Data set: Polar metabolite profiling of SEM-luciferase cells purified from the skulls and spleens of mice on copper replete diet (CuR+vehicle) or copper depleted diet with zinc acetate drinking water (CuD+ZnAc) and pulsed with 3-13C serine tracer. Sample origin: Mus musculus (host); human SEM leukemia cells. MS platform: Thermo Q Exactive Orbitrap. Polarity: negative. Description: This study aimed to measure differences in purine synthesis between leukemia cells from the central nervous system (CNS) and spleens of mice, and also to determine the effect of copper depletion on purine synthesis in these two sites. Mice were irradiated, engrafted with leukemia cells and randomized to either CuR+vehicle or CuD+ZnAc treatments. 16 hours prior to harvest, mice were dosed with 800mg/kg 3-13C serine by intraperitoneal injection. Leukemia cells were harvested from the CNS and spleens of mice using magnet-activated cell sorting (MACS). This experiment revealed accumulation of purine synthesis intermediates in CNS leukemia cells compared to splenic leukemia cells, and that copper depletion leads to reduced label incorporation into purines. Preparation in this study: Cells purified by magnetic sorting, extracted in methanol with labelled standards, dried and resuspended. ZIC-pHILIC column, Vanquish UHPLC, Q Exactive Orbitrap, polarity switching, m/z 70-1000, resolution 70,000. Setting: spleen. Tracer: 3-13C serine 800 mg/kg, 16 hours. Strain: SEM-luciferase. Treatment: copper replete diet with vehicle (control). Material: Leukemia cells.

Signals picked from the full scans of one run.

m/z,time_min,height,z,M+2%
135.030,12.85,5.6e6,-,-
198.005,12.87,9.8e6,-,-
189.005,12.89,1.3e7,1,2
153.997,12.91,3.5e7,-,-
347.027,12.91,1.7e7,1,3
175.025,12.95,2.9e7,-,-
135.030,12.95,5.4e6,-,-
129.020,13.05,5.3e6,-,-
153.997,13.07,3.3e7,-,-
106.996,13.07,7.8e6,-,-
101.025,13.07,4.7e6,-,-
175.025,13.20,3.2e7,-,-
135.030,13.22,5.4e6,-,-
127.004,13.28,7.0e6,-,-
129.020,13.42,5.1e6,-,-
175.025,13.44,2.9e7,-,-
159.528,13.59,6.2e6,2,-
320.064,13.61,1.2e8,1,3
302.053,13.61,4.9e7,1,2
240.052,13.61,9.3e6,1,1
216.052,13.61,5.7e6,1,-
175.025,13.79,2.7e7,-,-
129.020,13.82,4.7e6,-,-
106.996,14.00,6.2e6,-,-
135.030,14.00,4.8e6,-,-
347.027,14.08,5.9e6,-,-
175.025,14.10,2.8e7,-,-
129.020,14.12,4.8e6,-,-
173.105,14.31,1.1e7,1,-
106.996,14.37,6.4e6,-,-
175.025,14.43,2.4e7,-,-
175.025,14.58,3.1e7,-,-
153.997,14.58,2.4e7,-,-
135.030,14.60,4.8e6,-,-
213.982,14.62,1.7e7,1,4
175.025,14.72,2.2e7,-,-
94.981,14.72,1.0e7,-,-
153.997,14.74,2.4e7,-,-
175.025,14.92,2.2e7,-,-
106.996,15.11,5.2e6,-,-
410.962,15.37,1.3e8,1,8
153.997,15.37,2.6e7,1,-
175.025,15.74,1.8e7,-,-
106.996,15.74,4.9e6,-,-
175.025,15.87,1.8e7,-,-
153.997,15.93,1.9e7,-,-
175.025,15.93,1.8e7,-,-
153.997,16.13,1.9e7,-,-
175.025,16.25,8.1e7,1,1
153.997,16.40,1.9e7,1,-
175.025,16.58,1.7e7,-,-
153.997,16.82,1.9e7,-,-
